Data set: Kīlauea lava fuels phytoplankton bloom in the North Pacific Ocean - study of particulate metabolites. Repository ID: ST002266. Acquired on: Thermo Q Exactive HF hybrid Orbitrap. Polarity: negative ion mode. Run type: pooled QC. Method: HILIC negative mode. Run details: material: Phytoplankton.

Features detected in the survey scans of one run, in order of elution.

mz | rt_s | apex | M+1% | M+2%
171.1384 | 557 | 9.3e4 | - | -
61.1146 | 558 | 3.0e5 | - | -
560.8770 | 558 | 1.8e5 | - | -
134.9597 | 558 | 1.6e5 | - | -
190.9186 | 558 | 8.9e4 | - | -
562.8764 | 558 | 6.6e4 | - | -
266.7415 | 559 | 1.3e5 | - | -
111.0190 | 559 | 1.2e5 | - | -
150.9374 | 559 | 1.1e5 | - | -
222.9300 | 559 | 8.3e4 | - | -
135.0443 | 559 | 4.4e4 | - | -
121.0285 | 560 | 2.6e5 | - | -
257.7341 | 561 | 1.8e5 | - | -
75.9935 | 561 | 1.4e5 | - | -
96.9590 | 561 | 1.2e5 | - | -
102.0550 | 561 | 1.2e5 | - | -
156.9428 | 561 | 1.1e5 | - | -
268.0717 | 561 | 1.0e5 | - | -
259.7322 | 561 | 1.0e5 | - | -
240.8710 | 561 | 9.8e4 | - | -
140.9648 | 561 | 9.3e4 | - | -
283.6297 | 561 | 7.9e4 | - | -
127.0755 | 561 | 7.9e4 | - | -
152.0346 | 561 | 7.5e4 | - | -
77.9685 | 561 | 7.5e4 | - | -
84.0080 | 561 | 7.2e4 | - | -
132.9835 | 562 | 2.2e5 | - | -
214.8326 | 562 | 1.2e5 | - | -
173.9570 | 562 | 1.1e5 | - | -
60.9778 | 562 | 7.9e4 | - | -
174.9540 | 562 | 7.2e4 | - | -
170.9963 | 563 | 2.5e5 | - | -
61.1142 | 563 | 2.4e5 | - | -
148.9611 | 563 | 2.4e5 | - | -
256.0864 | 563 | 1.5e5 | - | -
102.9877 | 563 | 1.2e5 | - | -
117.9277 | 563 | 1.2e5 | - | -
195.9055 | 563 | 7.9e4 | - | -
238.8701 | 563 | 6.5e4 | - | -
60.8695 | 563 | 3.2e5 | - | -
212.8345 | 563 | 1.1e5 | - | -
180.8126 | 563 | 9.1e4 | - | -
98.0237 | 563 | 7.8e4 | - | -
99.9247 | 563 | 7.1e4 | - | -
176.9563 | 563 | 5.7e4 | - | -
234.8723 | 563 | 5.5e4 | - | -
134.9810 | 564 | 7.4e4 | - | -
83.0240 | 565 | 3.1e5 | - | -
213.7838 | 565 | 2.2e5 | - | -
61.0360 | 565 | 1.5e5 | - | -
148.1124 | 565 | 6.6e4 | - | -
117.0911 | 565 | 6.4e4 | - | -
96.9837 | 565 | 5.6e4 | - | -
214.0805 | 566 | 2.4e5 | - | -
215.7813 | 566 | 1.9e5 | - | -
127.8964 | 566 | 1.4e5 | - | -
211.7864 | 566 | 1.1e5 | - | -
60.9736 | 566 | 1.1e5 | - | -
206.9523 | 566 | 9.5e4 | - | -
350.8678 | 567 | 1.3e5 | - | -
335.0178 | 567 | 7.9e4 | - | -
61.0367 | 567 | 7.3e4 | - | -
137.9397 | 567 | 6.7e4 | - | -
173.8283 | 568 | 1.7e5 | - | -
176.8168 | 568 | 1.1e5 | - | -
166.9274 | 568 | 8.4e4 | - | -
78.9657 | 568 | 7.7e4 | - | -
60.9673 | 569 | 1.8e5 | - | -
61.0270 | 569 | 1.6e5 | - | -
151.0393 | 569 | 5.6e4 | - | -
224.7900 | 569 | 5.2e4 | - | -
60.9666 | 570 | 2.3e5 | - | -
138.8745 | 570 | 1.4e5 | - | -
61.0275 | 570 | 1.1e5 | - | -
333.0198 | 570 | 9.9e4 | - | -
60.9747 | 570 | 8.9e4 | - | -
178.8147 | 571 | 2.2e5 | - | -
172.8298 | 571 | 6.5e4 | - | -
214.0818 | 572 | 2.0e5 | - | -
136.8767 | 572 | 1.4e5 | - | -
254.8364 | 572 | 9.2e4 | - | -
150.9498 | 572 | 4.5e4 | - | -
197.8077 | 573 | 1.6e5 | - | -
227.7605 | 573 | 1.1e5 | - | -
173.0816 | 573 | 6.0e4 | - | -
258.8373 | 574 | 1.3e5 | - | -
132.8993 | 574 | 1.3e5 | - | -
255.8377 | 574 | 1.1e5 | - | -
252.8386 | 574 | 1.0e5 | - | -
230.8016 | 574 | 9.6e4 | - | -
61.0043 | 574 | 8.4e4 | - | -
186.8908 | 574 | 7.6e4 | - | -
101.0233 | 574 | 1.1e5 | - | -
236.7995 | 574 | 9.5e4 | - | -
184.8937 | 574 | 8.8e4 | - | -
132.0558 | 574 | 7.2e4 | - | -
170.9132 | 574 | 6.9e4 | - | -
171.1385 | 574 | 5.1e4 | - | -
160.8484 | 574 | 4.1e4 | - | -
135.8939 | 575 | 2.8e5 | - | -
176.8361 | 575 | 2.5e5 | - | -
217.0298 | 575 | 1.8e5 | - | -
60.9570 | 575 | 1.7e5 | - | -
199.8049 | 575 | 1.1e5 | - | -
234.8028 | 575 | 1.1e5 | - | -
417.1807 | 575 | 8.1e4 | - | -
129.0912 | 575 | 8.0e4 | - | -
60.9744 | 575 | 7.4e4 | - | -
71.0127 | 575 | 7.2e4 | - | -
331.0483 | 576 | 1.1e5 | - | -
170.8327 | 576 | 9.9e4 | - | -
257.9395 | 576 | 8.8e4 | - | -
231.8029 | 576 | 7.1e4 | - | -
130.9563 | 576 | 6.3e4 | - | -
117.0912 | 576 | 4.6e4 | - | -
182.9296 | 577 | 1.7e5 | - | -
137.8910 | 577 | 1.3e5 | - | -
184.9269 | 577 | 7.5e4 | - | -
176.8429 | 577 | 7.1e4 | - | -
188.9031 | 577 | 6.9e4 | - | -
256.8363 | 578 | 1.0e5 | - | -
231.9044 | 578 | 9.9e4 | - | -
172.8411 | 579 | 2.9e5 | - | -
232.9014 | 579 | 2.1e5 | - | -
176.8584 | 579 | 1.0e5 | - | -
179.8599 | 579 | 8.4e4 | - | -
121.0509 | 579 | 4.2e4 | - | -
224.8119 | 580 | 1.9e5 | - | -
158.9083 | 580 | 1.9e5 | - | -
188.8793 | 580 | 9.8e4 | - | -
89.0233 | 580 | 9.0e4 | - | -
140.0708 | 580 | 7.5e4 | - | -
261.9577 | 580 | 7.2e4 | - | -
228.0703 | 580 | 4.0e4 | - | -
226.8091 | 581 | 1.4e5 | - | -
259.9604 | 581 | 9.8e4 | - | -
340.0033 | 581 | 8.3e4 | - | -
328.1693 | 581 | 8.0e4 | - | -
222.8151 | 581 | 7.6e4 | - | -
204.8485 | 581 | 7.1e4 | - | -
178.8427 | 581 | 6.1e4 | - | -
178.8333 | 581 | 4.9e4 | - | -
138.8593 | 582 | 1.7e5 | - | -
60.9475 | 582 | 1.0e5 | - | -
61.0360 | 582 | 9.0e4 | - | -
180.0662 | 582 | 7.9e4 | - | -
161.0450 | 582 | 6.9e4 | - | -
60.9737 | 582 | 6.8e4 | - | -
228.8055 | 582 | 5.3e4 | - | -
332.9167 | 583 | 2.2e5 | - | -
276.9322 | 583 | 1.3e5 | - | -
240.7899 | 583 | 9.3e4 | - | -
206.8457 | 583 | 9.3e4 | - | -
208.8431 | 583 | 7.4e4 | - | -
181.0476 | 583 | 7.0e4 | - | -
290.8715 | 583 | 6.0e4 | - | -
357.9552 | 583 | 5.9e4 | - | -
171.0658 | 584 | 2.8e5 | - | -
61.0271 | 584 | 1.2e5 | - | -
229.0485 | 584 | 1.0e5 | - | -
238.1281 | 584 | 8.8e4 | - | -
186.8824 | 584 | 6.5e4 | - | -
108.9364 | 585 | 2.8e5 | - | -
127.0755 | 585 | 1.5e5 | - | -
329.9233 | 585 | 1.3e5 | - | -
60.9664 | 585 | 1.2e5 | - | -
152.9951 | 585 | 9.1e4 | - | -
290.9064 | 585 | 8.4e4 | - | -
214.9448 | 585 | 6.0e4 | - | -
120.9538 | 585 | 5.1e4 | - | -
238.8017 | 585 | 5.1e4 | - | -
109.0397 | 586 | 1.4e5 | - | -
174.8605 | 586 | 1.1e5 | - | -
145.0511 | 586 | 5.9e4 | - | -
252.8387 | 586 | 4.5e4 | - | -
212.9284 | 587 | 1.1e5 | - | -
242.1037 | 587 | 1.1e5 | - | -
233.1547 | 587 | 7.4e4 | - | -
324.8379 | 587 | 5.1e4 | - | -
263.0215 | 587 | 4.5e4 | - | -
107.0353 | 588 | 1.5e5 | - | -
135.0291 | 588 | 1.1e5 | - | -
293.1766 | 588 | 7.6e4 | - | -
195.9788 | 588 | 6.9e4 | - | -
188.0925 | 588 | 6.6e4 | - | -
217.1080 | 588 | 6.6e4 | - | -
260.9185 | 588 | 6.4e4 | - | -
60.9672 | 588 | 1.6e5 | - | -
311.9126 | 588 | 1.2e5 | - | -
289.9092 | 588 | 1.1e5 | - | -
94.9560 | 588 | 9.5e4 | - | -
137.9174 | 588 | 5.6e4 | - | -
113.9229 | 588 | 5.5e4 | - | -
444.8646 | 588 | 5.2e4 | - | -
96.9211 | 589 | 2.0e5 | - | -
336.8993 | 589 | 1.8e5 | - | -
165.0399 | 589 | 1.2e5 | - | -
308.8604 | 589 | 1.1e5 | - | -
129.0912 | 589 | 7.8e4 | - | -
216.9342 | 590 | 1.5e5 | - | -
211.9312 | 590 | 1.4e5 | - | -
283.6377 | 590 | 4.2e4 | - | -
199.1701 | 590 | 4.1e4 | - | -
326.8351 | 590 | 3.7e4 | - | -
61.0359 | 591 | 9.4e4 | - | -
310.8574 | 591 | 7.1e4 | - | -
71.0126 | 591 | 4.9e4 | - | -
270.8990 | 592 | 1.1e5 | - | -
88.0393 | 592 | 9.9e4 | - | -
257.9253 | 592 | 9.4e4 | - | -
306.8631 | 592 | 7.4e4 | - | -
197.9759 | 592 | 6.7e4 | - | -
367.8863 | 592 | 6.6e4 | - | -
61.0040 | 592 | 6.5e4 | - | -
166.0500 | 592 | 6.3e4 | - | -
98.0236 | 592 | 6.2e4 | - | -
272.8961 | 592 | 5.4e4 | - | -
337.8990 | 592 | 5.0e4 | - | -
288.8740 | 592 | 4.3e4 | - | -
287.9120 | 593 | 2.6e5 | 23 | -
234.9218 | 593 | 2.1e5 | - | -
268.9020 | 593 | 1.8e5 | - | -
212.9477 | 593 | 1.7e5 | - | -
228.9175 | 593 | 1.7e5 | - | -
259.9212 | 593 | 1.0e5 | - | -
156.9968 | 593 | 9.0e4 | - | -
182.8611 | 593 | 8.4e4 | - | -
242.7869 | 593 | 6.7e4 | - | -
151.0394 | 593 | 5.6e4 | - | -
605.5418 | 593 | 5.4e4 | - | -
230.9147 | 594 | 1.5e5 | - | -
177.8595 | 595 | 1.3e5 | - | -
114.9194 | 595 | 1.2e5 | - | -
127.0504 | 595 | 9.3e4 | - | -
214.9450 | 595 | 7.9e4 | - | -
157.0361 | 595 | 7.1e4 | - | -
108.9009 | 595 | 6.8e4 | - | -
238.7927 | 595 | 5.1e4 | - | -
190.8921 | 595 | 5.1e4 | - | -
77.9685 | 595 | 3.8e4 | - | -
113.0235 | 595 | 3.8e4 | - | -
131.2748 | 595 | 3.7e4 | - | -
187.0972 | 596 | 1.9e5 | - | -
110.9335 | 596 | 8.1e4 | - | -
371.8691 | 596 | 7.4e4 | - | -
60.9762 | 596 | 5.8e4 | - | -
152.8714 | 596 | 5.2e4 | - | -
93.9596 | 596 | 3.9e4 | - | -
60.8695 | 597 | 1.6e5 | - | -
442.8675 | 597 | 1.2e5 | - | -
311.1619 | 597 | 1.2e5 | - | -
182.0818 | 597 | 1.1e5 | - | -
293.8917 | 597 | 8.4e4 | - | -
227.7567 | 597 | 8.2e4 | - | -
156.0045 | 597 | 7.0e4 | - | -
424.8571 | 597 | 6.1e4 | - | -
626.1569 | 597 | 4.1e4 | - | -
130.5036 | 597 | 3.8e4 | - | -
396.8660 | 597 | 3.5e4 | - | -
233.9243 | 598 | 3.1e5 | 19 | -
214.0812 | 598 | 9.9e4 | - | -
61.0093 | 598 | 5.1e4 | - | -
245.0795 | 598 | 4.7e4 | - | -
180.8552 | 598 | 4.5e4 | - | -
171.1385 | 598 | 4.4e4 | - | -
338.0061 | 599 | 3.0e5 | 21 | 92
169.0976 | 599 | 1.5e5 | - | -
294.8888 | 599 | 6.7e4 | - | -
84.0080 | 599 | 5.4e4 | - | -
92.9588 | 600 | 2.2e5 | - | -
200.0927 | 600 | 1.6e5 | - | -
430.8364 | 600 | 1.0e5 | - | -
226.0722 | 600 | 9.4e4 | - | -
137.9397 | 600 | 7.6e4 | - | -
415.9140 | 600 | 6.9e4 | - | -
168.0661 | 600 | 5.5e4 | - | -
312.8997 | 600 | 5.1e4 | - | -
170.9131 | 600 | 4.9e4 | - | -
260.7874 | 600 | 4.3e4 | - | -
180.8591 | 601 | 2.1e5 | - | -
168.8316 | 601 | 2.0e5 | - | -
178.8584 | 601 | 1.8e5 | - | -
114.9007 | 601 | 1.2e5 | - | -
190.8165 | 601 | 1.0e5 | - | -
179.8599 | 601 | 9.6e4 | - | -
182.8563 | 601 | 9.3e4 | - | -
508.8138 | 601 | 4.0e4 | - | -
61.0011 | 602 | 1.7e5 | - | -
260.7614 | 602 | 8.6e4 | - | -
186.8823 | 602 | 6.5e4 | - | -
116.8987 | 602 | 5.9e4 | - | -
202.8282 | 602 | 1.1e5 | - | -
262.7844 | 602 | 1.0e5 | - | -
206.8223 | 602 | 8.9e4 | - | -
60.9475 | 602 | 6.9e4 | - | -
264.7815 | 602 | 6.2e4 | - | -
342.0003 | 602 | 5.8e4 | - | -
129.2688 | 602 | 4.1e4 | - | -
443.8673 | 602 | 3.3e4 | - | -
204.8252 | 603 | 1.6e5 | - | -
168.0331 | 603 | 9.1e4 | - | -
357.9554 | 603 | 8.7e4 | - | -
417.9113 | 603 | 4.0e4 | - | -
352.8591 | 604 | 5.6e4 | - | -
130.9161 | 604 | 3.8e4 | - | -
311.9025 | 605 | 7.6e4 | - | -
60.9571 | 605 | 6.1e4 | - | -
227.7590 | 605 | 5.9e4 | - | -
550.7702 | 605 | 3.8e4 | - | -
128.8642 | 605 | 3.7e4 | - | -
239.1403 | 605 | 3.4e4 | - | -
128.5154 | 605 | 3.3e4 | - | -
115.0027 | 605 | 2.7e4 | - | -
61.0270 | 606 | 6.8e4 | - | -
159.0769 | 606 | 6.6e4 | - | -
132.0557 | 606 | 5.8e4 | - | -
120.9538 | 606 | 5.0e4 | - | -
355.9584 | 607 | 8.0e4 | - | -
370.8694 | 608 | 2.4e5 | - | -
245.0435 | 608 | 7.8e4 | - | -
143.0454 | 609 | 7.6e4 | - | -
128.9182 | 609 | 3.4e4 | - | -
60.9668 | 610 | 5.9e4 | - | -
105.0183 | 610 | 4.8e4 | - | -
81.0446 | 610 | 4.7e4 | - | -
346.8912 | 610 | 3.6e4 | - | -
249.0575 | 610 | 3.4e4 | - | -
116.8988 | 610 | 3.2e4 | - | -
346.8804 | 611 | 1.1e5 | - | -
192.8891 | 611 | 3.6e4 | - | -
107.0491 | 611 | 3.1e4 | - | -
60.9832 | 612 | 1.7e5 | - | -
155.0108 | 612 | 8.0e4 | - | -
154.8978 | 612 | 5.3e4 | - | -
172.8410 | 612 | 3.1e4 | - | -
290.0736 | 613 | 5.1e4 | - | -
293.1767 | 613 | 3.3e4 | - | -
605.5181 | 613 | 3.1e4 | - | -
180.8552 | 613 | 2.8e4 | - | -
108.9364 | 614 | 1.5e5 | - | -
181.0714 | 614 | 1.0e5 | - | -
250.9319 | 614 | 4.7e4 | - | -
219.0455 | 615 | 2.7e5 | - | -
218.0517 | 615 | 5.3e4 | - | -
135.9203 | 615 | 3.4e4 | - | -
60.9672 | 615 | 3.0e4 | - | -
143.0341 | 615 | 2.5e4 | - | -
291.0672 | 616 | 1.5e5 | - | -
61.0015 | 616 | 1.3e5 | - | -
61.0273 | 616 | 4.6e4 | - | -
304.0165 | 616 | 2.6e4 | - | -
150.0011 | 616 | 2.0e4 | - | -
99.0076 | 617 | 3.7e4 | - | -
60.9745 | 617 | 2.7e4 | - | -
187.0608 | 618 | 1.3e5 | - | -
247.0609 | 618 | 1.0e5 | - | -
97.9721 | 618 | 4.3e4 | - | -
197.0680 | 618 | 4.2e4 | - | -
347.8789 | 618 | 2.9e4 | - | -
269.9014 | 618 | 2.7e4 | - | -
357.8360 | 618 | 2.2e4 | - | -
111.9258 | 618 | 7.7e4 | - | -
327.1205 | 618 | 7.1e4 | - | -
108.9364 | 619 | 1.3e5 | - | -
194.8094 | 619 | 2.2e4 | - | -
190.8921 | 619 | 2.1e4 | - | -
199.8048 | 620 | 2.5e5 | - | -
426.8544 | 620 | 2.6e4 | - | -
550.7705 | 620 | 2.5e4 | - | -
140.0014 | 621 | 4.3e4 | - | -
106.0400 | 622 | 2.7e5 | - | -
348.8769 | 622 | 2.9e4 | - | -
152.0346 | 622 | 2.1e4 | - | -
626.1314 | 622 | 1.9e4 | - | -
134.8595 | 622 | 1.8e4 | - | -
114.9007 | 623 | 6.8e4 | - | -
160.0275 | 623 | 6.7e4 | - | -
61.0170 | 623 | 4.1e4 | - | -
359.9525 | 623 | 2.4e4 | - | -
198.0605 | 624 | 2.5e4 | - | -
76.9689 | 625 | 1.2e5 | - | -
145.0503 | 625 | 4.0e4 | - | -
66.0087 | 625 | 2.6e4 | - | -
222.9699 | 625 | 2.5e4 | - | -
156.8948 | 625 | 1.9e4 | - | -
116.8987 | 626 | 2.9e4 | - | -
328.1692 | 626 | 2.4e4 | - | -
93.9221 | 626 | 2.0e4 | - | -
137.9174 | 628 | 2.1e4 | - | -
407.0005 | 629 | 4.2e4 | - | -
203.0923 | 629 | 3.1e4 | - | -
323.1024 | 629 | 2.7e4 | - | -
98.9729 | 629 | 2.7e4 | - | -
130.9562 | 629 | 2.2e4 | - | -
287.1254 | 630 | 2.1e5 | - | -
140.0708 | 630 | 3.3e4 | - | -
152.9952 | 630 | 3.2e4 | - | -
180.8551 | 631 | 2.3e4 | - | -
143.0341 | 631 | 2.1e4 | - | -
605.5185 | 631 | 1.9e4 | - | -
